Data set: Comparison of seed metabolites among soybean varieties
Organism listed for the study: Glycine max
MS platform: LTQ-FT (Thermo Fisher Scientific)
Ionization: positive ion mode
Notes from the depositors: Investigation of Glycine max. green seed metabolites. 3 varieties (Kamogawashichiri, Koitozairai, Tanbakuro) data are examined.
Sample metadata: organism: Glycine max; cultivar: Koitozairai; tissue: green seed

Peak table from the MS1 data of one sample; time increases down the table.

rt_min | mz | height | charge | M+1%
40.93 | 520.322 | 3.4e4 | 1 | 18
40.93 | 454.293 | 1.4e4 | 1 | 14
40.93 | 521.354 | 1.4e4 | - | -
40.93 | 1039.672 | 1.2e4 | 1 | 54
40.93 | 260.166 | 1.1e4 | 2 | 42
40.93 | 521.325 | 8.7e3 | 1 | 12
40.93 | 260.168 | 7.2e3 | 2 | 19
40.96 | 520.350 | 1.8e4 | - | -
41.06 | 235.180 | 1.7e4 | - | -
41.43 | 235.180 | 1.7e4 | - | -
41.84 | 235.181 | 1.7e4 | - | -
41.93 | 235.180 | 1.9e4 | - | -
42.22 | 520.328 | 7.8e3 | 1 | 32
42.25 | 520.340 | 8.4e4 | 1 | 38
42.25 | 520.322 | 1.2e4 | 1 | 23
42.57 | 235.180 | 1.8e4 | - | -
43.33 | 736.492 | 8.7e3 | - | -
43.37 | 685.481 | 8.4e3 | - | -
43.40 | 775.536 | 3.2e4 | - | -
43.40 | 937.589 | 1.5e4 | - | -
43.44 | 613.483 | 7.5e4 | - | -
43.48 | 613.496 | 9.5e3 | - | -
43.52 | 380.032 | 1.3e4 | 1 | 19
43.56 | 1118.722 | 3.3e4 | 1 | 59
43.56 | 954.616 | 2.0e4 | 1 | 55
43.56 | 1132.741 | 1.1e4 | - | -
43.56 | 938.592 | 8.6e3 | 1 | 46
43.56 | 338.342 | 8.6e3 | - | -
43.64 | 614.486 | 2.8e4 | - | -
43.64 | 776.539 | 1.6e4 | 1 | 30
43.68 | 1118.691 | 7.0e3 | - | -
43.71 | 1133.745 | 8.6e3 | - | -
43.79 | 583.415 | 7.0e3 | - | -
43.87 | 235.180 | 1.7e4 | - | -
44.26 | 338.342 | 1.9e4 | 1 | 22
44.49 | 235.180 | 1.8e4 | - | -
45.10 | 235.181 | 1.6e4 | - | -
45.19 | 235.180 | 1.8e4 | 1 | 16
45.60 | 235.180 | 2.0e4 | - | -
46.01 | 380.032 | 1.1e4 | - | -
46.37 | 235.181 | 1.6e4 | - | -
46.55 | 235.180 | 1.9e4 | - | -
46.87 | 235.181 | 1.7e4 | - | -
46.92 | 712.536 | 1.7e4 | 1 | 36
47.14 | 235.181 | 1.7e4 | - | -
47.66 | 391.284 | 2.8e4 | 1 | 6
47.66 | 380.032 | 1.3e4 | - | -
47.70 | 235.180 | 2.2e4 | - | -
48.19 | 1139.654 | 2.7e4 | 1 | 65
48.23 | 378.035 | 2.1e4 | 1 | 24
48.27 | 740.523 | 3.9e4 | 1 | 44
48.27 | 235.181 | 2.0e4 | 1 | 4
48.35 | 778.538 | 7.0e3 | - | -
48.65 | 235.180 | 1.9e4 | - | -
48.83 | 235.181 | 1.8e4 | 1 | 13
49.00 | 235.181 | 1.6e4 | - | -
49.40 | 235.180 | 1.9e4 | 1 | 12
49.45 | 1123.708 | 7.5e3 | - | -
49.85 | 235.180 | 1.8e4 | - | -
50.12 | 235.180 | 2.0e4 | 1 | 16
50.12 | 709.481 | 7.3e3 | - | -
50.84 | 235.181 | 1.9e4 | - | -
51.21 | 235.180 | 2.1e4 | - | -
51.21 | 380.032 | 1.1e4 | - | -
51.26 | 716.523 | 1.5e4 | 1 | 46
51.49 | 794.578 | 7.1e3 | 1 | 46
51.81 | 615.499 | 9.9e3 | 1 | 40
51.94 | 235.181 | 1.9e4 | - | -
52.03 | 235.180 | 2.0e4 | - | -
52.39 | 235.180 | 2.1e4 | - | -
53.06 | 871.575 | 2.7e4 | - | -
53.06 | 235.180 | 2.4e4 | - | -
53.23 | 376.038 | 2.6e4 | - | -
53.36 | 1123.708 | 8.4e3 | - | -
53.40 | 872.578 | 2.0e4 | - | -
53.49 | 380.032 | 1.4e4 | - | -
53.54 | 235.181 | 2.1e4 | - | -
53.62 | 1125.683 | 7.4e3 | - | -
53.96 | 1123.677 | 3.1e4 | 1 | 62
54.05 | 282.279 | 2.8e4 | 1 | 6
54.13 | 1124.710 | 7.3e3 | - | -
54.17 | 235.180 | 2.1e4 | - | -
54.17 | 380.032 | 1.3e4 | 1 | 21
54.66 | 714.552 | 2.1e4 | 1 | 59
54.66 | 235.180 | 2.0e4 | - | -
54.93 | 613.483 | 2.8e4 | 1 | 37
55.02 | 792.563 | 1.1e4 | 1 | 70
55.02 | 775.536 | 8.0e3 | 1 | 52
55.11 | 1132.741 | 2.3e4 | 1 | 79
55.20 | 380.032 | 1.1e4 | - | -
55.46 | 380.032 | 1.1e4 | - | -
55.95 | 380.032 | 1.2e4 | - | -
56.07 | 235.180 | 2.2e4 | - | -
56.16 | 235.181 | 1.7e4 | 1 | 15
56.39 | 1123.707 | 1.0e4 | 1 | 70
56.48 | 235.181 | 1.8e4 | - | -
56.57 | 714.552 | 1.7e4 | 1 | 62
56.65 | 1139.654 | 3.7e4 | 1 | 72
56.74 | 966.434 | 2.4e4 | - | -
56.74 | 775.741 | 2.3e4 | 1 | 32
56.74 | 966.184 | 2.2e4 | 2 | 103
56.74 | 773.349 | 2.0e4 | - | -
56.74 | 773.550 | 1.7e4 | - | -
56.74 | 966.935 | 1.3e4 | - | -
56.74 | 773.150 | 1.3e4 | - | -
56.74 | 969.925 | 1.3e4 | - | -
56.74 | 775.540 | 1.1e4 | - | -
56.74 | 772.948 | 1.0e4 | - | -
56.74 | 785.154 | 9.7e3 | - | -
56.74 | 807.571 | 7.9e3 | - | -
56.74 | 1008.963 | 7.1e3 | - | -
56.74 | 807.370 | 7.1e3 | - | -
56.78 | 775.941 | 2.8e4 | - | -
56.78 | 776.141 | 2.5e4 | - | -
56.78 | 969.675 | 1.6e4 | - | -
56.78 | 776.343 | 1.6e4 | - | -
56.78 | 784.553 | 1.4e4 | - | -
56.78 | 970.175 | 9.3e3 | - | -
56.78 | 965.933 | 9.1e3 | - | -
